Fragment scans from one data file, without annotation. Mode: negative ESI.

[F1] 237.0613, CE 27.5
(59.013 3)
(75.008 3)
(85.028 3)
(87.008 100)
(129.018 12)
(237.062 5)

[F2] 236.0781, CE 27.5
(59.012 2)
(63.961 100)
(79.956 27)
(116.053 35)
(126.128 2)
(172.134 4)
(188.111 19)

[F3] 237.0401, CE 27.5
(57.033 2)
(71.013 23)
(87.044 3)
(115.002 10)
(121.028 100)
(122.032 6)
(135.044 2)
(164.047 3)
(222.053 2)

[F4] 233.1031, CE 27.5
(59.013 3)
(74.989 7)
(93.000 5)
(134.993 9)
(136.972 3)
(149.009 74)
(150.008 5)
(161.063 5)
(217.072 100)
(218.073 11)
(233.103 88)

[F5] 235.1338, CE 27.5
(59.013 100)
(70.094 2)
(71.013 3)
(163.112 30)
(164.116 3)
(191.144 13)
(217.123 3)
(235.134 31)

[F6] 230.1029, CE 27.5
(71.013 12)
(88.039 100)
(96.992 5)
(114.019 7)
(114.091 64)
(115.003 19)
(115.075 27)
(132.029 5)
(168.102 4)
(186.113 19)
(212.092 4)
(230.103 31)

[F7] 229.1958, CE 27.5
(59.012 9)
(66.034 2)
(85.028 1)
(108.967 1)
(133.964 1)
(185.060 2)
(202.072 1)
(229.196 100)

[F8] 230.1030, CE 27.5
(59.013 3)
(70.028 2)
(71.012 12)
(88.039 100)
(89.043 2)
(96.992 6)
(114.019 8)
(114.091 77)
(115.003 23)
(115.075 32)
(132.029 4)
(168.102 5)
(186.113 27)
(187.076 2)
(187.116 2)
(189.113 2)
(212.092 5)
(230.103 36)

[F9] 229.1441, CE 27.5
(57.033 1)
(129.055 1)
(165.128 1)
(167.143 32)
(168.147 3)
(185.154 1)
(211.133 18)
(212.137 1)
(229.144 100)

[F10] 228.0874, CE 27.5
(71.013 8)
(72.992 4)
(88.039 100)
(112.076 3)
(113.060 10)
(114.019 7)
(115.003 17)
(132.029 55)
(133.032 2)
(184.097 3)
(228.087 14)

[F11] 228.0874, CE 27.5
(71.013 8)
(88.039 100)
(89.043 2)
(96.992 2)
(112.076 2)
(113.060 7)
(114.019 7)
(115.003 12)
(132.029 54)
(184.097 3)
(228.087 14)

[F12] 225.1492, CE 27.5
(59.013 100)
(225.149 12)

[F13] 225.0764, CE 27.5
(59.013 26)
(93.033 3)
(109.029 4)
(121.029 37)
(122.037 4)
(137.024 3)
(163.076 10)
(165.055 100)
(166.058 7)
(225.076 28)

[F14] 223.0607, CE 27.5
(93.033 17)
(121.028 26)
(135.044 12)
(137.023 3)
(149.023 61)
(150.027 3)
(152.010 19)
(163.039 19)
(164.047 35)
(165.018 14)
(167.034 3)
(169.050 10)
(179.071 16)
(193.013 69)
(194.017 5)
(208.037 100)
(209.041 9)
(223.061 44)

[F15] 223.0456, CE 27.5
(57.033 21)
(59.012 10)
(71.013 15)
(72.992 10)
(75.007 8)
(83.013 13)
(85.028 100)
(101.023 11)
(109.028 8)
(111.008 47)
(125.023 6)
(129.018 34)
(147.029 7)
(149.023 9)
(164.047 5)
(205.035 33)
(208.037 7)
(223.045 30)

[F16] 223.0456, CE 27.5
(55.018 4)
(57.033 17)
(59.013 9)
(71.013 14)
(72.992 9)
(75.007 7)
(83.013 10)
(85.028 100)
(87.008 7)
(99.008 3)
(101.023 13)
(111.008 44)
(125.023 10)
(129.018 37)
(143.034 3)
(147.029 11)
(205.035 43)
(223.046 41)

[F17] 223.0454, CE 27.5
(57.033 19)
(59.013 11)
(71.013 15)
(72.992 15)
(75.007 8)
(83.013 11)
(85.028 100)
(87.007 5)
(99.008 6)
(101.023 12)
(111.008 44)
(125.023 17)
(129.018 40)
(147.029 12)
(149.024 12)
(164.047 10)
(205.035 36)
(223.045 43)

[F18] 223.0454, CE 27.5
(57.033 18)
(59.013 10)
(71.012 15)
(72.992 15)
(75.007 8)
(83.013 12)
(85.028 100)
(101.023 10)
(111.008 40)
(121.028 11)
(125.023 13)
(129.018 41)
(147.029 14)
(149.024 29)
(164.047 17)
(205.035 35)
(208.037 8)
(223.045 37)

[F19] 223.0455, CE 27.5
(57.033 19)
(59.013 8)
(71.013 12)
(72.992 7)
(75.007 7)
(83.013 12)
(85.028 100)
(87.008 5)
(101.023 11)
(111.008 45)
(129.018 32)
(147.029 8)
(149.023 9)
(164.047 7)
(193.013 6)
(205.035 33)
(208.037 7)
(223.045 29)

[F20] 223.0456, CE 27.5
(57.033 6)
(71.012 6)
(72.992 48)
(75.007 9)
(81.033 21)
(85.028 54)
(87.008 7)
(99.008 24)
(113.023 9)
(117.018 7)
(125.023 77)
(129.018 90)
(143.034 11)
(147.029 38)
(149.023 6)
(205.035 45)
(208.037 6)
(223.045 100)

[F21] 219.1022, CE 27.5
(69.939 2)
(105.034 1)
(109.028 1)
(121.028 32)
(122.032 1)
(123.008 1)
(137.023 3)
(149.023 54)
(150.027 3)
(163.076 6)
(164.047 24)
(165.051 2)
(196.037 36)
(197.041 2)
(204.079 3)
(219.102 100)

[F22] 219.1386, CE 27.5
(57.033 1)
(83.049 2)
(111.044 5)
(125.060 4)
(148.052 3)
(161.096 4)
(163.076 4)
(177.127 1)
(186.105 1)
(188.084 1)
(189.091 5)
(189.127 2)
(201.128 12)
(203.107 15)
(204.079 1)
(204.115 39)
(205.118 4)
(219.139 100)

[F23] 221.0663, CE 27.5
(59.012 100)
(80.964 39)
(85.028 48)
(115.103 25)
(142.916 25)
(206.021 88)

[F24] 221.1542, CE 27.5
(59.012 1)
(127.075 1)
(164.083 2)
(205.123 2)
(206.127 1)
(207.138 1)
(221.154 100)

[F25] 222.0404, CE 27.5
(65.997 8)
(85.028 5)
(109.028 7)
(118.029 16)
(123.008 29)
(125.024 9)
(136.016 6)
(149.023 7)
(151.039 25)
(166.998 27)
(167.034 20)
(182.021 100)
(183.025 7)
(190.014 10)
(193.014 7)
(195.029 48)
(208.038 9)
(222.040 31)

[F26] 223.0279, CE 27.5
(59.966 1)
(74.989 14)
(75.961 1)
(93.000 13)
(149.009 14)
(150.009 1)
(150.988 1)
(193.014 1)
(206.997 6)
(207.997 1)
(208.038 1)
(223.028 100)

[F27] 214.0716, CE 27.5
(60.888 24)
(72.008 38)
(107.049 42)
(108.020 51)
(109.028 30)
(116.050 38)
(118.065 43)
(119.049 90)
(123.044 43)
(134.060 52)
(135.044 56)
(136.076 54)
(144.008 70)
(156.181 23)
(164.071 100)
(171.019 24)
(180.066 67)
(214.071 46)

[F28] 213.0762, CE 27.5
(51.064 3)
(59.012 30)
(90.025 3)
(95.049 3)
(97.065 8)
(121.065 4)
(123.080 100)
(124.084 7)
(125.096 49)
(133.065 10)
(141.091 8)
(151.075 69)
(152.080 4)
(166.998 5)
(167.070 3)
(169.086 41)
(195.066 7)
(213.076 36)

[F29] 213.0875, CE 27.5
(109.040 5)
(123.055 100)
(124.059 4)
(137.071 7)
(165.066 13)

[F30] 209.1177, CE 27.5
(57.033 2)
(59.013 100)
(81.033 2)
(85.028 3)
(97.065 3)
(109.065 2)
(121.028 67)
(122.032 4)
(124.040 3)
(165.128 4)
(179.035 2)
(194.059 2)
(209.118 16)

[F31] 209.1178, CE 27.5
(93.034 1)
(121.028 10)
(125.060 1)
(135.080 1)
(165.128 1)
(181.123 1)
(209.118 100)

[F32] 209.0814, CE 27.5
(57.033 2)
(59.013 2)
(65.002 2)
(69.930 2)
(81.033 20)
(99.080 2)
(101.060 2)
(107.013 2)
(121.028 12)
(122.037 5)
(123.080 8)
(125.023 8)
(125.060 11)
(151.003 3)
(165.091 78)
(166.095 6)
(191.071 2)
(209.081 100)

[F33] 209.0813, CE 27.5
(59.012 2)
(65.002 4)
(81.033 26)
(83.013 3)
(99.080 6)
(101.060 3)
(121.028 4)
(123.081 12)
(124.015 3)
(125.023 10)
(125.060 19)
(136.052 3)
(147.081 2)
(151.003 3)
(165.091 89)
(166.095 7)
(191.071 4)
(209.081 100)

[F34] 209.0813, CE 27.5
(57.033 3)
(59.013 2)
(65.002 4)
(81.033 19)
(83.013 4)
(99.080 2)
(107.013 3)
(121.029 10)
(122.037 6)
(123.081 8)
(125.023 8)
(125.060 14)
(151.003 4)
(165.091 65)
(166.094 5)
(191.070 3)
(209.081 100)

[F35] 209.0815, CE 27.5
(57.033 2)
(59.012 3)
(65.002 5)
(81.033 18)
(83.013 4)
(85.028 3)
(99.081 3)
(107.013 3)
(121.029 13)
(122.036 3)
(123.080 7)
(125.023 8)
(125.060 15)
(151.003 4)
(165.091 63)
(166.095 5)
(191.071 3)
(209.081 100)

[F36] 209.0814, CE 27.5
(121.028 10)
(123.044 6)
(151.039 32)
(152.043 2)
(179.034 100)
(180.037 6)
(194.058 90)
(195.061 7)
(209.081 21)

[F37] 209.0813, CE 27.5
(59.012 3)
(65.002 4)
(81.033 19)
(83.013 4)
(85.028 2)
(99.080 3)
(107.013 3)
(121.028 20)
(123.080 10)
(125.023 5)
(125.060 17)
(136.052 2)
(147.081 3)
(151.003 4)
(165.091 57)
(166.095 4)
(191.071 4)
(209.081 100)

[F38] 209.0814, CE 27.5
(59.013 56)
(85.028 5)
(91.018 2)
(106.041 3)
(108.020 2)
(121.028 100)
(122.032 5)
(147.081 3)
(149.060 44)
(150.063 3)
(209.081 10)

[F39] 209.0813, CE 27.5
(59.013 100)
(85.028 3)
(106.041 3)
(121.028 22)
(125.023 14)
(147.080 6)
(149.060 86)
(150.063 5)
(151.039 3)
(179.034 8)
(194.058 9)
(209.082 18)

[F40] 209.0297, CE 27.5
(57.033 17)
(59.013 17)
(71.013 30)
(72.992 6)
(75.007 3)
(80.964 3)
(83.012 3)
(84.020 4)
(85.028 100)
(86.031 3)
(87.008 8)
(89.023 10)
(111.008 3)
(129.018 12)
(133.013 10)
(147.029 3)
(191.019 12)
(209.030 22)

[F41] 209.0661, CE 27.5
(55.018 6)
(57.033 40)
(59.013 39)
(71.013 28)
(73.028 9)
(83.013 7)
(84.021 10)
(85.028 100)
(87.008 33)
(89.023 12)
(99.008 9)
(101.023 6)
(111.008 9)
(129.018 48)
(136.967 5)
(141.019 7)
(159.029 11)
(209.066 69)

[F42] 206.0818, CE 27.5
(58.029 38)
(70.029 14)
(72.008 7)
(91.054 11)
(147.044 40)
(148.048 2)
(163.076 2)
(164.071 100)
(165.074 5)
(206.082 28)

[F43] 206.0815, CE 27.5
(58.028 84)
(59.013 13)
(65.002 2)
(70.029 12)
(72.008 5)
(91.054 7)
(147.044 45)
(148.047 2)
(151.003 3)
(163.075 2)
(164.071 100)
(165.055 9)
(165.074 5)
(178.998 6)
(206.082 33)

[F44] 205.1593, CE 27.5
(189.128 2)
(205.159 100)

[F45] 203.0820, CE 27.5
(72.008 28)
(74.023 36)
(116.049 100)
(117.053 6)
(130.065 3)
(142.065 26)
(143.069 2)
(159.092 20)
(186.055 4)
(203.082 63)

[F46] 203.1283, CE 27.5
(57.033 5)
(72.992 7)
(111.080 2)
(113.096 4)
(116.049 8)
(123.080 2)
(127.112 5)
(128.050 4)
(130.065 5)
(139.112 2)
(141.091 3)
(142.065 7)
(155.107 10)
(157.123 52)
(158.060 20)
(158.126 3)
(186.055 8)
(203.128 100)

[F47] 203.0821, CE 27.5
(72.008 21)
(72.992 3)
(74.023 35)
(116.050 100)
(117.053 6)
(130.065 4)
(142.065 30)
(159.092 15)
(186.055 7)
(203.082 48)

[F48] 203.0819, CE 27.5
(72.008 23)
(74.023 36)
(116.050 100)
(117.053 5)
(130.065 3)
(142.065 26)
(143.069 2)
(159.092 14)
(186.055 5)
(203.082 39)

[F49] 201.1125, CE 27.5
(59.013 16)
(73.028 3)
(79.054 5)
(85.028 4)
(85.065 5)
(97.065 8)
(99.044 4)
(109.065 14)
(111.080 4)
(119.086 30)
(137.096 7)
(139.112 86)
(140.115 5)
(159.117 21)
(183.102 4)
(185.096 12)
(186.104 4)
(201.112 100)

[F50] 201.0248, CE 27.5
(59.013 100)
(99.925 3)
(141.867 11)
(141.935 3)
(159.014 5)
(159.878 13)
(201.025 9)

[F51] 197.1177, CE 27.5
(59.013 100)
(197.117 7)

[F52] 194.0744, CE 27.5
(59.012 32)
(71.013 30)
(72.016 11)
(72.992 10)
(73.028 14)
(75.007 100)
(85.028 20)
(86.031 14)
(87.008 22)
(98.032 9)
(99.008 17)
(100.011 9)
(101.023 22)
(102.027 20)
(129.018 23)
(159.029 10)
(162.048 21)
(194.075 11)

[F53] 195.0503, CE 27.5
(57.033 4)
(59.013 23)
(71.013 11)
(72.992 9)
(75.007 100)
(85.028 7)
(87.008 10)
(89.023 8)
(99.008 7)
(105.018 2)
(111.008 3)
(129.018 22)
(141.018 2)
(159.029 6)
(177.040 4)
(195.050 36)

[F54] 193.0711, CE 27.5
(55.018 12)
(59.013 60)
(69.033 20)
(71.013 73)
(73.028 64)
(83.013 30)
(85.028 73)
(87.008 52)
(95.013 14)
(97.028 27)
(99.008 50)
(101.023 100)
(113.023 17)
(125.023 23)
(141.018 17)
(155.034 14)
(161.045 87)
(193.072 46)

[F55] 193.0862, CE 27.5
(59.013 9)
(71.013 13)
(73.028 11)
(83.013 5)
(85.028 14)
(87.008 10)
(97.028 5)
(99.008 12)
(101.023 17)
(125.024 5)
(135.044 31)
(141.018 5)
(161.045 17)
(163.039 100)
(164.043 7)
(178.028 5)
(178.063 54)
(193.087 5)

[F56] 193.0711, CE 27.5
(59.013 41)
(69.033 25)
(71.013 67)
(73.028 68)
(83.013 28)
(85.028 81)
(87.008 59)
(95.013 15)
(97.028 35)
(99.008 68)
(101.023 90)
(113.023 20)
(125.023 26)
(134.036 61)
(141.018 26)
(161.045 100)
(178.026 16)
(193.071 51)

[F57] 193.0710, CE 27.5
(57.033 14)
(59.013 60)
(69.033 23)
(71.013 81)
(72.992 19)
(73.028 77)
(83.013 27)
(85.028 100)
(87.008 59)
(95.013 21)
(97.028 38)
(99.008 67)
(101.023 93)
(113.023 20)
(125.023 31)
(141.018 30)
(161.045 94)
(193.072 42)

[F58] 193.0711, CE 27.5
(59.013 22)
(69.033 10)
(71.013 26)
(73.028 24)
(83.013 11)
(85.028 34)
(87.008 23)
(97.028 13)
(99.008 23)
(101.023 31)
(117.034 7)
(125.023 11)
(134.036 100)
(141.018 9)
(149.060 8)
(161.045 28)
(178.027 20)
(193.071 21)

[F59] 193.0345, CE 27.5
(57.033 7)
(59.012 85)
(71.013 62)
(72.992 100)
(73.028 36)
(83.013 11)
(85.028 70)
(87.008 11)
(89.023 16)
(95.013 15)
(99.008 12)
(101.023 41)
(103.003 19)
(113.023 77)
(131.034 8)
(134.036 12)
(137.023 7)
(161.045 12)

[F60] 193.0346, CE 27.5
(55.018 7)
(57.033 8)
(59.013 88)
(71.013 68)
(72.992 100)
(73.028 41)
(83.013 9)
(85.028 63)
(87.008 12)
(89.023 20)
(95.013 17)
(97.029 8)
(99.008 19)
(101.023 36)
(103.002 18)
(113.023 78)
(134.036 30)
(161.044 18)

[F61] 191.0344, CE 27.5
(85.028 12)
(87.008 6)
(93.033 4)
(111.008 7)
(119.049 2)
(121.029 100)
(122.032 5)
(147.044 7)
(176.011 8)
(191.035 7)

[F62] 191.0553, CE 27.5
(83.049 7)
(85.028 54)
(87.008 12)
(93.033 12)
(109.029 6)
(111.008 11)
(127.039 8)
(171.029 7)
(191.055 100)

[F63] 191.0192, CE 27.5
(57.033 8)
(59.013 3)
(67.018 3)
(85.028 51)
(87.008 54)
(93.033 5)
(111.008 100)
(112.011 4)
(127.039 4)
(129.018 6)
(191.020 8)

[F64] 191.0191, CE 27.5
(57.033 11)
(59.012 9)
(67.018 6)
(71.013 5)
(73.028 2)
(83.049 3)
(85.028 95)
(86.032 2)
(87.008 66)
(93.033 16)
(109.028 4)
(111.008 100)
(111.044 5)
(112.011 5)
(127.039 10)
(129.018 5)
(173.044 4)
(191.020 9)

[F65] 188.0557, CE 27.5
(59.013 3)
(68.013 17)
(71.013 12)
(72.992 3)
(73.028 6)
(85.028 71)
(87.008 100)
(89.023 46)
(98.024 45)
(101.023 8)
(103.039 3)
(108.044 5)
(111.008 16)
(128.034 7)
(129.018 6)
(170.045 16)
(171.029 4)
(188.056 41)

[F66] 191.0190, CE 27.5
(57.033 11)
(59.013 5)
(67.018 2)
(70.090 4)
(71.012 2)
(85.028 73)
(87.008 50)
(93.034 5)
(111.008 100)
(112.011 4)
(127.039 3)
(129.018 4)
(176.011 5)
(191.020 10)

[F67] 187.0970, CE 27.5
(57.033 5)
(59.012 3)
(65.013 3)
(97.065 13)
(123.080 7)
(125.096 100)
(126.100 7)
(133.040 2)
(143.107 2)
(145.086 3)
(160.051 5)
(169.086 2)
(187.097 36)

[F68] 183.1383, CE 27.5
(57.033 1)
(59.012 1)
(69.033 1)
(71.012 1)
(95.013 1)
(111.007 2)
(111.081 1)
(112.039 1)
(124.016 3)
(124.039 1)
(139.039 1)
(139.075 1)
(140.010 1)
(142.040 1)
(156.056 2)
(157.051 2)
(168.005 4)
(183.138 100)

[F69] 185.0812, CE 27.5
(123.080 8)
(141.091 100)
(142.095 5)
(185.081 4)

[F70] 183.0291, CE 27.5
(65.002 1)
(67.018 1)
(68.997 1)
(71.013 1)
(72.992 1)
(83.013 1)
(110.000 1)
(111.008 7)
(124.015 4)
(127.003 3)
(136.987 5)
(139.003 6)
(140.011 10)
(151.003 1)
(154.998 1)
(168.006 17)
(169.009 1)
(183.029 100)

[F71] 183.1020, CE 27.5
(59.013 2)
(69.033 4)
(83.049 4)
(85.065 9)
(95.049 2)
(97.065 12)
(123.081 5)
(139.112 100)
(140.115 6)
(183.102 4)

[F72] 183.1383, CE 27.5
(59.013 1)
(67.018 2)
(70.068 4)
(83.013 1)
(110.000 1)
(111.008 7)
(112.039 2)
(123.008 2)
(124.016 4)
(127.002 1)
(136.987 4)
(139.003 6)
(140.011 10)
(152.982 1)
(156.055 2)
(157.051 2)
(168.006 11)
(183.138 100)

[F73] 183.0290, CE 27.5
(67.017 1)
(68.997 1)
(72.992 1)
(83.013 1)
(95.013 1)
(110.000 1)
(111.008 8)
(123.008 1)
(124.016 7)
(127.003 3)
(136.987 6)
(139.003 7)
(140.011 12)
(151.002 1)
(154.998 1)
(168.006 17)
(169.009 1)
(183.029 100)

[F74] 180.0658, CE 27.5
(72.008 45)
(74.023 6)
(78.985 3)
(93.033 33)
(106.041 3)
(107.049 3)
(119.049 92)
(120.053 5)
(134.060 3)
(162.055 2)
(163.039 100)
(164.043 7)
(180.066 97)

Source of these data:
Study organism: Indigofera bungeana
Acquired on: Q Exactive
Title: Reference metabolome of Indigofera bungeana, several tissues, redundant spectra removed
